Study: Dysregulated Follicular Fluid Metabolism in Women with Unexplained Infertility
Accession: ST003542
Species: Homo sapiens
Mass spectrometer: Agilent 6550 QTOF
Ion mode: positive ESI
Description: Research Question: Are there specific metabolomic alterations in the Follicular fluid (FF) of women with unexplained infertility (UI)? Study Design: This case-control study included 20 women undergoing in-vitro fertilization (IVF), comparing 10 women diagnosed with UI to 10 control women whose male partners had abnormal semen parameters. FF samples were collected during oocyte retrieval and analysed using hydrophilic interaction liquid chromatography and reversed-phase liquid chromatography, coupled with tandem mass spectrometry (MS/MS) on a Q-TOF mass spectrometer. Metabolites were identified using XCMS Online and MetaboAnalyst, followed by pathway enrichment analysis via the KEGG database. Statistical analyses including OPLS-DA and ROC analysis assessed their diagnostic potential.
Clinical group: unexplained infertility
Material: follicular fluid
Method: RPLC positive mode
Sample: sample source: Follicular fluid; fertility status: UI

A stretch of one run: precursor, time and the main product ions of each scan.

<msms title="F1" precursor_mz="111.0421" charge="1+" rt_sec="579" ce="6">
<x>110.103 111.042 111.079</x>
<int>2 100 8</int>
</msms>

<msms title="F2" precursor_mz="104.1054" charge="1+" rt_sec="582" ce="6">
<x>103.052 104.105 104.330</x>
<int>16 100 4</int>
</msms>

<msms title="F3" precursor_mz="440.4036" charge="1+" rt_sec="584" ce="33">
<x>102.089 103.091 104.102 107.087 109.064 109.098 123.114 138.088 139.071 145.086 147.113 156.100 158.103 191.180 202.166 215.021 226.210 241.183 266.280 273.110 283.256 284.264 321.208 340.314 340.352 341.322 347.193 440.404</x>
<int>56 10 6 10 5 19 29 8 9 5 11 10 8 5 5 5 10 9 13 8 100 25 7 62 5 22 5 7</int>
</msms>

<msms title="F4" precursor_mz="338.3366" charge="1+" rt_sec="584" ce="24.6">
<x>100.074 102.088 107.083 109.099 111.079 111.115 114.088 115.106 121.098 123.117 125.092 127.108 128.103 135.114 137.129 139.109 142.120 149.019 149.031 149.129 162.943 163.109 170.150 177.158 181.018 184.070 241.229 338.335</x>
<int>71 29 62 80 44 100 40 20 53 17 30 17 19 96 24 55 35 22 23 83 22 20 21 20 20 40 17 38</int>
</msms>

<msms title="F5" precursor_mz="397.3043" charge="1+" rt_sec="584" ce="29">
<x>105.067 107.082 109.063 109.100 110.064 110.103 113.094 114.088 119.083 120.090 123.082 133.098 134.098 135.113 139.109 149.023 159.114 161.130 171.112 182.148 188.148 200.151 213.157 227.168 243.171 311.075 341.142 397.300</x>
<int>7 7 100 5 6 6 4 4 16 5 7 7 4 4 4 5 6 5 14 5 7 5 4 4 5 5 5 4</int>
</msms>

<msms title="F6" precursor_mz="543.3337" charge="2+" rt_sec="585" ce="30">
<x>102.089 104.105 105.108 123.115 124.117 124.996 146.980 162.943 164.503 184.070 202.102 236.976 244.638 283.258 284.263 316.942 337.267 340.315 341.318 342.320 459.211 483.241 484.246 485.254 506.354 541.419</x>
<int>7 100 2 16 8 2 8 6 2 28 2 3 2 14 15 4 4 21 30 2 2 15 5 2 3 5</int>
</msms>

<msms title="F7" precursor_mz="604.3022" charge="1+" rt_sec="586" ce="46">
<x>104.105 106.070 107.083 109.100 111.114 118.071 121.099 123.113 129.108 131.081 135.113 136.078 143.030 143.101 145.096 146.979 147.077 155.004 173.148 178.161 228.177 256.264 262.044 319.191 341.301 457.190 483.287 487.271</x>
<int>100 3 3 3 5 4 3 3 3 2 4 3 2 3 5 30 3 3 4 3 3 3 7 4 7 4 3 15</int>
</msms>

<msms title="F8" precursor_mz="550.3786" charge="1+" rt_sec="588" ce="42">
<x>104.105 105.107 124.997 166.060 184.070 185.076 240.090 264.021 367.313</x>
<int>73 3 28 15 100 3 3 2 3</int>
</msms>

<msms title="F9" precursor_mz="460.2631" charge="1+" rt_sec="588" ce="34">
<x>102.088 103.040 104.105 105.066 107.083 111.042 117.069 119.083 120.085 129.054 135.061 135.079 136.077 137.133 147.065 165.086 169.094 172.133 177.122 213.160 229.136 291.073 313.270</x>
<int>2 4 5 7 13 3 5 100 9 9 5 24 2 3 3 5 2 4 4 3 2 4 2</int>
</msms>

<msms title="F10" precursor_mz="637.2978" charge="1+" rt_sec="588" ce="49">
<x>117.069 124.998 128.058 133.099 139.072 141.067 147.115 151.011 159.075 161.129 163.013 174.135 175.012 181.021 184.071 189.157 219.176 227.040 239.043 295.099 300.910 328.082 337.019 393.080 393.118 469.111 525.172 581.231</x>
<int>4 3 4 7 3 21 52 4 8 9 10 3 13 3 5 4 4 9 23 4 3 4 100 45 6 25 23 7</int>
</msms>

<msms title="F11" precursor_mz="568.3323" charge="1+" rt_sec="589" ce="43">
<x>101.020 104.105 105.068 109.100 119.044 123.117 124.997 127.004 132.077 137.124 145.012 146.980 147.112 150.126 155.062 162.999 166.059 184.070 207.018 214.025 236.152 258.097 284.058 322.240 375.032 418.175 425.234 463.211</x>
<int>2 100 7 3 6 7 38 2 4 3 3 9 3 4 6 3 6 99 4 3 3 3 3 3 2 3 2 2</int>
</msms>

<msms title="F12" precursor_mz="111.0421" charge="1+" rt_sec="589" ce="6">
<x>111.042 111.075</x>
<int>100 5</int>
</msms>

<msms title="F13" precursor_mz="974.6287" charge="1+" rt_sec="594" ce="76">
<x>104.105 107.079 111.114 146.979 147.113 162.087 184.070 217.130 239.041 295.104 336.323 337.020 341.294 437.209 469.045 525.176 543.728 581.231 759.170 766.075 971.597</x>
<int>100 14 70 51 44 27 76 53 31 15 63 48 14 12 18 48 11 55 36 31 24</int>
</msms>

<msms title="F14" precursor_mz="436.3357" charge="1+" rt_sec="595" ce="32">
<x>102.090 105.062 107.083 108.084 109.100 114.096 119.082 121.024 123.114 128.056 128.105 137.096 141.100 149.020 150.024 154.977 161.130 164.070 168.027 175.000 177.161 185.127 239.085 245.149 319.188 320.174 325.309 417.310</x>
<int>3 4 5 7 3 3 6 3 4 5 4 4 4 100 7 3 3 4 3 5 4 3 3 5 7 4 5 3</int>
</msms>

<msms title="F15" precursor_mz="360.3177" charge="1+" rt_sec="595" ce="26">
<x>106.083 107.087 109.098 117.068 119.009 119.084 121.099 127.071 131.083 134.078 135.114 147.114 164.109 171.111 174.144 177.158 192.153 201.157 208.123 214.057 243.129 245.224 295.019 299.126 315.177 315.220 318.159 358.359</x>
<int>55 30 40 58 28 100 68 37 47 34 28 88 38 58 49 52 42 30 29 25 29 35 30 32 28 25 66 64</int>
</msms>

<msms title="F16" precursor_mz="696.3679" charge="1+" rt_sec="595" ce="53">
<x>104.106 105.067 132.089 133.099 141.066 147.114 148.118 159.076 163.014 175.012 181.024 189.161 227.039 239.044 283.103 337.018 338.022 393.080 394.082 413.049 469.108 470.112 525.173 526.172 581.235 582.245</x>
<int>3 2 3 3 5 26 5 4 5 7 4 3 3 15 4 100 6 36 4 3 10 4 25 4 13 4</int>
</msms>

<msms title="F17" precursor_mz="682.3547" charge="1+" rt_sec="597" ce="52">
<x>141.065 147.113 159.093 161.129 163.010 221.033 239.043 336.754 337.018 338.020 376.252 393.080 413.056 469.109 525.172 581.235 582.179</x>
<int>8 26 7 5 14 4 5 3 100 4 4 41 4 9 13 22 2</int>
</msms>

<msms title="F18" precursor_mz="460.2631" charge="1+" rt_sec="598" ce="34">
<x>102.089 104.010 107.083 111.040 117.053 117.072 119.084 120.053 120.087 124.117 129.050 133.061 133.099 135.078 136.081 146.976 147.112 148.087 162.063 175.146 179.066 206.112 229.231 257.258 289.211 291.071 348.148 458.347</x>
<int>3 3 40 4 3 3 100 5 20 12 10 5 3 37 3 5 11 4 4 4 12 6 3 3 3 5 4 3</int>
</msms>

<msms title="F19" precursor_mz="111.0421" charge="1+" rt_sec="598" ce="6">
<x>110.055 111.042 111.080 111.091</x>
<int>1 100 1 1</int>
</msms>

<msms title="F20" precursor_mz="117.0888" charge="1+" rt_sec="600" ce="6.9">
<x>115.054</x>
<int>100</int>
</msms>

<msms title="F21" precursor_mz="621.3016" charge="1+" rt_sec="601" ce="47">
<x>104.103 123.117 133.096 147.112 147.124 160.079 163.016 165.029 175.012 181.022 183.114 185.128 192.095 203.098 218.076 227.043 240.262 241.059 283.099 323.171 324.206 335.177 353.182 415.135 433.146 565.237 565.284 621.302</x>
<int>12 15 16 49 28 14 11 69 40 14 15 14 17 12 18 46 15 12 15 12 11 20 42 58 62 100 18 80</int>
</msms>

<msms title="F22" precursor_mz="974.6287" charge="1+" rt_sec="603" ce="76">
<x>133.004 141.067 146.959 181.046 240.044 337.014 393.075 469.106 525.169 526.169 581.232 583.238 588.161</x>
<int>89 72 78 74 32 84 76 28 100 45 97 18 5</int>
</msms>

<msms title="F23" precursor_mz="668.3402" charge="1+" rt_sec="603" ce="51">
<x>119.079 133.097 147.114 163.013 181.022 197.069 211.142 213.070 227.043 235.084 239.037 242.977 259.086 271.137 331.001 337.018 393.077 393.116 413.042 416.140 433.152 469.106 487.256 511.177 525.171 566.238 581.232 621.293</x>
<int>10 14 41 33 8 9 6 11 7 9 24 7 7 9 6 100 73 8 8 12 6 14 6 6 39 11 24 10</int>
</msms>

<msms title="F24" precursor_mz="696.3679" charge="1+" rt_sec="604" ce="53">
<x>119.082 132.089 141.067 147.114 148.118 151.011 159.076 161.130 163.012 175.012 181.030 189.160 227.044 239.043 242.978 260.988 261.991 295.106 337.019 338.022 393.080 394.077 469.109 470.111 525.173 526.173 581.236 582.240</x>
<int>3 4 13 50 3 4 5 4 9 3 3 9 3 23 3 6 3 3 100 10 65 4 14 5 27 8 14 3</int>
</msms>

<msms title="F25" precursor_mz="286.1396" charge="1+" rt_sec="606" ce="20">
<x>112.075 113.075 115.052 133.110 134.094 135.020 135.041 143.048 152.100 159.041 171.042 173.056 173.130 175.092 175.108 201.051 202.053 202.067 218.149 286.141</x>
<int>15 2 14 2 3 4 31 8 2 6 14 16 4 2 3 100 9 5 7 23</int>
</msms>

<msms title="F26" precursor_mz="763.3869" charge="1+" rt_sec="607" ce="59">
<x>102.090 104.058 104.105 119.079 120.078 121.097 124.999 147.114 164.109 166.058 178.938 184.070 185.070 203.143 268.973 272.044 305.238 309.233 332.911 337.020 353.182 357.134 376.279 409.165 469.122 525.175 581.225 633.426</x>
<int>17 8 21 8 5 6 25 6 7 8 6 100 8 5 13 5 5 8 6 6 5 8 8 5 8 9 5 8</int>
</msms>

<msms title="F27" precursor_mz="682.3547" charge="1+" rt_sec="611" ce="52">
<x>133.098 147.112 161.129 163.008 173.034 227.040 239.041 239.084 254.978 337.017 337.272 363.015 393.080 398.444 431.129 434.120 449.138 469.147 506.607 525.173 545.644 565.230 581.239 581.268 667.261</x>
<int>17 16 13 7 9 10 16 8 7 100 5 5 80 6 3 3 14 5 20 65 2 11 16 8 2</int>
</msms>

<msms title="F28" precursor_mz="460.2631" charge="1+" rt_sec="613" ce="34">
<x>104.060 107.083 109.098 111.042 119.084 120.086 123.114 133.063 134.067 135.078 145.099 146.981 165.096 199.107 202.199 209.148 213.156 220.211 228.200 228.228 235.048 247.199 256.242 257.258 262.220 283.254 344.143</x>
<int>2 21 4 5 100 16 3 2 2 35 3 2 2 3 2 2 3 2 3 3 2 2 2 3 3 5 2</int>
</msms>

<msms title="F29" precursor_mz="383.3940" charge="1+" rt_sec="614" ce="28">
<x>105.068 109.064 109.103 112.029 119.044 121.097 123.115 124.121 125.094 126.052 135.112 137.057 137.099 139.105 144.927 145.099 147.108 163.155 175.147 177.126 189.123 193.201 209.083 225.084 240.254 283.242 301.000 327.154</x>
<int>32 100 25 12 6 10 24 15 7 13 21 17 33 14 12 6 16 14 10 10 7 10 13 10 14 23 28 7</int>
</msms>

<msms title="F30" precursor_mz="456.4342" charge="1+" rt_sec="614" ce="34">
<x>102.089 107.045 107.083 109.098 111.118 118.081 119.082 120.079 124.116 128.059 136.118 142.123 142.916 143.134 171.133 174.048 197.132 200.197 201.201 227.196 228.229 255.226 256.258 257.264 274.269 283.256 284.262 398.249</x>
<int>16 6 6 8 10 5 11 11 6 7 7 19 6 6 5 7 5 81 21 81 23 14 80 22 11 100 32 8</int>
</msms>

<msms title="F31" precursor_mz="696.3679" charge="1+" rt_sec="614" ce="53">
<x>119.082 120.982 132.086 141.065 147.075 147.114 148.117 149.129 152.104 161.130 163.013 164.109 175.012 227.042 236.142 239.044 254.978 337.018 338.020 393.081 394.084 413.044 469.111 525.172 526.178 581.231 581.278 582.236</x>
<int>3 3 3 3 3 43 5 4 3 5 8 3 12 4 3 6 3 100 3 22 3 3 8 20 4 16 3 7</int>
</msms>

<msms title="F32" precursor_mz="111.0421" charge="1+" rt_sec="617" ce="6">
<x>111.042 111.078</x>
<int>100 7</int>
</msms>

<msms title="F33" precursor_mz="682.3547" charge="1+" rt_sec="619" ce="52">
<x>147.121 151.066 161.130 163.011 175.010 181.022 189.166 215.134 231.010 237.969 239.040 241.059 241.081 260.986 271.199 337.018 349.169 353.183 393.068 431.128 469.106 469.143 525.179 581.230 637.292</x>
<int>8 6 3 10 24 4 2 7 5 10 20 2 8 17 6 100 8 7 14 4 5 6 15 33 19</int>
</msms>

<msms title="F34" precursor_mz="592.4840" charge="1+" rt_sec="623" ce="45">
<x>102.088 104.105 105.100 107.047 111.114 123.040 123.079 123.113 125.003 133.096 135.115 145.107 151.144 166.058 171.087 181.023 184.070 185.075 189.047 189.119 195.114 259.239 266.989 339.244 343.166 387.202 423.354 573.440</x>
<int>5 100 5 6 7 5 4 18 8 6 9 7 5 8 5 8 29 9 6 6 6 6 6 8 5 6 6 5</int>
</msms>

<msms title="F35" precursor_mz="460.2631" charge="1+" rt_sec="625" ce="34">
<x>105.064 107.084 111.043 117.051 119.048 119.083 120.087 129.051 133.064 135.077 136.081 137.091 147.061 159.112 161.092 229.233 257.263</x>
<int>3 19 5 3 3 100 4 5 4 18 4 3 3 2 3 3 2</int>
</msms>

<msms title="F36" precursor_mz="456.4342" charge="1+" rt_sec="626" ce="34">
<x>102.090 111.108 114.052 119.086 123.077 124.074 124.120 133.104 137.059 145.095 173.047 187.069 188.152 193.154 200.196 209.113 227.196 254.245 256.258 257.263 274.269 283.261 284.260 314.275 325.227 331.180 335.094 456.434</x>
<int>50 17 11 12 8 9 8 9 10 8 12 19 9 8 57 9 88 10 70 14 24 100 15 14 9 8 10 14</int>
</msms>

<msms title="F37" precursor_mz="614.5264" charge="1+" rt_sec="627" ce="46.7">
<x>104.105 107.083 109.105 111.115 119.082 121.097 123.115 125.092 127.110 135.109 139.109 145.097 161.130 163.010 185.131 188.110 189.118 219.219 226.121 227.112 245.221 311.288 312.290 329.082 382.172 403.203 421.199 451.200</x>
<int>100 66 59 40 24 18 94 49 21 31 45 32 28 27 22 33 17 24 19 22 29 17 28 17 17 18 26 25</int>
</msms>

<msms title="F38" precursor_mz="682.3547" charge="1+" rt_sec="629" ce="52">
<x>105.067 141.046 141.071 147.114 161.129 163.012 212.085 227.037 264.270 313.276 337.017 339.168 353.180 354.039 368.345 393.079 413.049 430.393 469.110 525.173 525.777 581.236 583.273</x>
<int>14 19 14 42 18 9 11 21 9 7 100 7 17 31 18 46 31 10 36 57 6 30 21</int>
</msms>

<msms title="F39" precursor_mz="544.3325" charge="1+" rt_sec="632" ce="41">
<x>102.087 104.105 105.067 105.107 106.110 107.084 109.098 111.040 123.113 124.997 133.096 137.136 142.119 146.978 149.126 160.114 163.145 166.059 167.058 173.130 177.167 181.022 184.070 207.122 312.321 339.280 341.320 485.249</x>
<int>3 100 3 6 2 4 4 3 4 30 3 3 2 11 2 2 4 3 2 3 2 3 96 2 2 4 3 3</int>
</msms>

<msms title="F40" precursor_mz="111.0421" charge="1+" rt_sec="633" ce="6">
<x>110.045 110.948 111.042 111.079</x>
<int>1 1 100 3</int>
</msms>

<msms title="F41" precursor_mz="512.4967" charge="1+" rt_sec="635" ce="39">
<x>102.089 104.103 228.228 238.260 255.223 256.260 257.264 274.268 283.259 284.261 311.290 512.495</x>
<int>16 3 9 3 2 84 10 8 100 8 17 4</int>
</msms>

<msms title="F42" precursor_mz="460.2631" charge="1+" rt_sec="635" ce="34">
<x>105.069 107.084 109.099 111.043 119.083 120.088 121.097 123.121 133.061 135.078 136.086 137.128 139.106 149.095 167.062</x>
<int>3 11 2 2 100 11 4 2 3 32 2 2 2 4 2</int>
</msms>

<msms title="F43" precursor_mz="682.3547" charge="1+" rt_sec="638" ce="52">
<x>106.076 120.970 121.097 123.117 128.101 147.115 159.078 162.098 163.012 199.168 219.018 227.037 250.946 257.157 282.276 283.102 291.157 307.165 336.971 337.017 393.083 413.047 469.106 470.049 524.063 525.173 581.233 643.131</x>
<int>48 29 21 86 21 28 14 13 26 41 19 38 22 14 33 19 23 37 18 100 77 52 18 13 17 93 75 18</int>
</msms>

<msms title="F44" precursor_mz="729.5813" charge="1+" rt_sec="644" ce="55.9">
<x>104.105 119.082 124.997 130.099 146.979 166.060 184.070 210.066</x>
<int>6 4 18 2 9 2 100 2</int>
</msms>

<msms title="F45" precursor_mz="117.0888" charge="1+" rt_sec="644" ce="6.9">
<x>115.050</x>
<int>100</int>
</msms>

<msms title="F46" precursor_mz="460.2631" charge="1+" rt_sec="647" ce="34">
<x>105.068 107.084 119.083 120.086 135.079 136.079 146.978 151.074 183.108 313.269</x>
<int>4 14 100 6 18 4 3 3 2 3</int>
</msms>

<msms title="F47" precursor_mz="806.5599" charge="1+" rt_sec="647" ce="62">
<x>101.076 104.104 113.094 119.081 123.114 124.998 129.065 146.978 163.013 184.070 185.073 313.257 457.189</x>
<int>2 5 2 4 3 17 5 23 6 100 6 2 2</int>
</msms>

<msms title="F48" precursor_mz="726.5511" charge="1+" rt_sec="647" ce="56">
<x>100.074 103.056 105.068 109.097 111.077 111.117 119.082 121.094 135.110 146.979 147.111 149.132 184.069 191.137 219.206 251.100 256.253 264.262 266.280 280.257 281.263 306.276 346.007 500.466 540.460 542.480 543.485 625.779</x>
<int>5 3 5 3 3 4 12 4 3 100 2 3 14 5 4 2 2 10 3 11 3 3 2 3 3 9 3 3</int>
</msms>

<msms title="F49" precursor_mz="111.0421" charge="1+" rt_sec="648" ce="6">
<x>111.042 111.077</x>
<int>100 6</int>
</msms>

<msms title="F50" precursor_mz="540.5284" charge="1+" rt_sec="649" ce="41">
<x>101.057 102.091 184.072 227.195 256.260 257.262 274.271 281.288 282.276 282.296 283.259 283.276 284.289 284.316 285.290 302.298 311.290 312.293 540.529</x>
<int>3 16 4 2 100 9 11 4 11 7 25 23 23 6 4 3 85 7 2</int>
</msms>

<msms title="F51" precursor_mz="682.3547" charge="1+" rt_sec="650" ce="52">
<x>109.096 119.082 124.998 133.100 139.076 146.979 147.114 163.008 173.030 180.137 184.069 187.145 205.198 222.116 227.038 251.040 279.225 306.276 310.299 337.015 375.071 392.378 393.080 439.178 469.112 495.730 525.163 581.188</x>
<int>13 72 38 17 18 27 40 23 24 21 100 35 30 10 35 11 38 24 40 76 21 49 59 44 32 18 10 13</int>
</msms>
